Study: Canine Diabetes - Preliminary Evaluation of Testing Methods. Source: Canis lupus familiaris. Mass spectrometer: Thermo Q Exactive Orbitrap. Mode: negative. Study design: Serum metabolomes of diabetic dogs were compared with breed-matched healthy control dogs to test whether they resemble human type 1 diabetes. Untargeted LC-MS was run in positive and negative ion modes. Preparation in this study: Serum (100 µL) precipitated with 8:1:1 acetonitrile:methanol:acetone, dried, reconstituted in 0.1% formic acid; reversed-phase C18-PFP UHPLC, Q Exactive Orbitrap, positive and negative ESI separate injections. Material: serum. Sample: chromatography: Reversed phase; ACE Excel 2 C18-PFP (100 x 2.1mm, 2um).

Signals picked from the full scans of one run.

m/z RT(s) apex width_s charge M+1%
257.8190 117 1.1e5 17 - -
183.0410 117 1.1e5 3 - -
137.0356 117 1.8e5 3 - -
139.0513 117 8.7e4 3 - -
116.0352 117 1.5e5 4 - -
232.9744 118 2.1e5 30 - -
173.0455 118 9.5e4 6 - -
100.9879 118 1.5e5 2 - -
221.0543 118 1.4e5 4 - -
171.0080 118 1.3e5 3 - -
203.0186 119 1.7e5 3 - -
136.0283 119 1.0e5 3 - -
181.0367 119 5.2e5 3 1 7
137.0469 119 1.4e5 4 - -
271.0318 119 9.5e4 3 - -
147.0299 119 1.2e5 4 - -
89.0752 120 8.8e4 4 - -
161.0091 121 5.4e5 5 - -
115.0036 121 1.3e5 4 - -
100.9879 122 1.2e5 2 - -
198.9363 122 1.4e5 54 - -
197.8079 122 1.5e5 5 - -
129.0195 123 1.3e5 5 - -
195.8109 123 1.4e5 4 - -
89.0745 123 8.2e4 1 - -
255.8220 124 1.2e5 15 - -
88.8996 124 8.6e4 2 - -
199.8049 124 8.4e4 4 - -
298.0792 124 9.7e4 6 - -
232.9978 126 2.0e5 4 1 6
171.0274 126 5.8e5 4 1 6
215.0174 126 1.2e5 4 - -
191.0201 126 9.7e4 3 - -
375.0677 126 1.8e5 3 1 22
354.0602 127 2.9e5 2 1 13
285.0727 127 1.7e5 2 - -
147.0299 127 1.7e5 4 - -
330.0942 127 1.6e5 3 1 15
396.1079 127 1.4e5 2 - -
370.0865 127 1.4e5 3 1 16
374.0838 127 1.1e5 3 1 15
360.1411 127 8.6e4 2 - -
414.0764 127 8.1e4 3 1 14
292.0705 127 5.8e5 3 1 12
392.0945 127 3.0e5 3 1 16
100.9879 127 1.7e5 6 - -
183.9998 128 7.9e4 4 - -
92.0066 128 2.0e5 6 - -
166.9244 129 7.8e4 28 - -
272.0887 129 4.6e5 2 1 10
92.0066 129 2.0e5 6 - -
226.0833 129 1.4e5 2 1 8
89.0096 129 2.2e5 8 - -
262.0597 129 1.9e5 2 1 16
240.9278 130 1.0e5 27 - -
164.8360 130 1.9e5 18 - -
160.8420 130 6.5e5 18 - -
188.0563 130 2.8e5 3 1 11
132.9950 130 1.7e5 4 - -
216.0988 130 9.1e4 3 - -
170.8709 130 8.7e4 5 - -
162.8391 131 6.6e5 18 - -
260.0450 131 2.3e5 5 1 12
276.0173 131 2.0e5 5 1 12
174.0771 131 2.1e5 3 1 8
100.9879 131 1.5e5 5 - -
130.0873 131 3.9e5 4 1 7
198.0747 131 1.0e5 4 - -
222.0440 132 3.0e5 4 1 13
133.0507 132 2.3e5 4 - -
132.8679 132 1.2e5 13 - -
88.0400 132 1.2e5 4 - -
312.0394 132 1.1e5 4 - -
198.0383 132 1.2e5 4 - -
134.8654 133 1.2e5 11 - -
152.0466 133 8.0e4 3 - -
129.0558 133 1.1e5 7 - -
89.0101 133 2.3e5 2 - -
185.0067 136 2.1e5 3 - -
99.0085 136 1.5e5 4 - -
174.9776 136 9.9e4 4 - -
119.0234 136 8.1e4 3 - -
121.0328 136 5.8e5 3 - -
228.9963 136 2.5e5 4 1 9
139.0013 136 8.5e4 3 - -
118.0226 137 4.3e5 3 - -
73.0289 137 2.9e5 5 - -
288.0836 137 6.1e5 4 1 11
243.0483 137 1.7e5 3 1 6
88.9653 137 2.5e5 8 - -
100.9878 137 1.5e5 4 - -
346.1254 138 2.5e5 3 - -
298.9167 138 2.3e5 10 - -
278.0547 138 2.1e5 3 1 12
378.0786 138 1.5e5 3 - -
89.0108 138 2.1e5 3 - -
210.9724 138 8.0e4 5 - -
214.0770 138 8.8e4 3 - -
193.0097 138 9.3e4 4 - -
101.0242 138 3.7e5 5 1 6
160.9985 138 3.5e5 5 1 3
215.0732 138 3.5e5 3 1 11
143.0323 138 1.9e5 4 - -
246.9547 138 9.3e4 4 - -
291.0397 139 2.7e5 3 - -
320.9773 139 1.5e5 4 - -
222.9892 139 9.5e4 4 - -
239.0148 139 8.4e4 5 - -
232.9978 139 5.1e5 5 - -
276.9876 139 2.7e5 5 1 11
202.9641 139 1.3e5 4 - -
232.9027 140 2.8e5 277 - -
92.0066 140 2.1e5 14 - -
222.9690 140 8.1e4 4 - -
102.0557 142 7.9e4 3 - -
145.0618 142 1.7e5 4 - -
89.0754 142 8.6e4 2 - -
263.0032 145 1.0e5 2 - -
219.0135 145 1.1e5 4 - -
152.0231 146 1.2e5 3 - -
187.0027 146 9.3e4 3 - -
260.0450 146 2.8e5 8 - -
97.0039 146 8.7e4 8 - -
208.9169 146 8.7e4 59 - -
131.9986 147 8.9e4 5 - -
249.0073 147 1.0e5 6 - -
276.0173 147 2.5e5 8 - -
148.9546 147 2.4e5 10 - -
133.0143 147 4.8e5 9 - -
174.0771 147 3.3e5 5 1 9
132.9950 147 2.8e5 6 - -
221.9405 147 2.0e5 10 - -
198.0747 147 1.2e5 6 - -
210.9723 147 1.2e5 5 - -
170.8708 147 7.8e4 6 - -
130.0874 148 5.7e5 6 1 8
183.0332 148 1.5e5 6 - -
265.9887 148 7.8e4 6 - -
144.0302 148 2.5e5 4 - -
89.0096 149 2.6e5 6 - -
92.0066 149 1.9e5 10 - -
100.9879 149 1.7e5 21 - -
146.0823 149 9.4e4 6 - -
129.0195 149 1.2e5 7 - -
129.0558 149 1.6e5 9 1 11
173.0090 151 1.4e5 9 - -
117.0193 151 3.1e5 5 1 6
164.0578 151 1.4e5 5 - -
89.0098 152 2.4e5 6 - -
230.9967 154 9.8e4 11 - -
188.0022 156 3.5e5 6 - -
128.0718 156 8.4e4 6 - -
155.0827 157 9.2e4 4 - -
92.0066 159 1.9e5 5 - -
292.1401 161 1.1e5 6 1 21
88.9652 162 2.4e5 10 - -
100.9879 163 1.4e5 5 - -
89.0096 165 2.2e5 11 - -
146.9386 165 2.0e5 48 - -
92.0066 166 1.8e5 2 - -
243.0620 167 9.7e4 4 - -
100.9879 168 1.5e5 3 - -
242.9433 169 1.6e5 59 - -
255.8220 169 7.8e4 22 - -
167.0461 169 2.1e5 5 - -
302.0993 171 5.9e5 5 1 14
298.9167 171 2.5e5 44 - -
188.9129 171 2.3e5 258 - -
89.0115 171 9.6e4 1 - -
392.0947 171 8.4e4 4 - -
92.0066 172 2.1e5 9 - -
100.9879 172 1.6e5 11 - -
292.0706 172 8.4e4 4 - -
256.0938 172 3.9e5 5 - -
137.0356 172 3.0e5 4 1 6
322.8978 173 1.8e5 257 - -
160.0437 173 1.1e5 4 - -
227.0786 174 1.0e5 4 1 8
89.0752 175 1.1e5 3 - -
88.8991 175 1.1e5 3 - -
147.0663 176 8.4e4 4 - -
92.0066 177 2.1e5 20 - -
161.0455 178 4.9e5 10 1 8
88.8991 178 9.5e4 1 - -
89.0750 178 8.5e4 2 - -
292.1401 178 2.0e5 5 1 17
382.1354 178 9.5e4 6 1 24
235.0221 180 8.4e4 4 - -
88.9651 182 2.5e5 7 - -
121.0296 182 1.1e5 8 - -
100.9879 182 1.3e5 3 - -
190.9284 183 2.7e5 47 - -
178.9577 183 9.4e4 255 - -
100.9879 184 1.1e5 1 - -
89.0749 184 1.2e5 4 - -
147.0663 185 1.7e5 5 - -
115.0401 185 1.5e5 17 - -
100.9879 185 1.3e5 10 - -
88.8994 185 1.2e5 5 - -
89.0766 185 9.1e4 1 - -
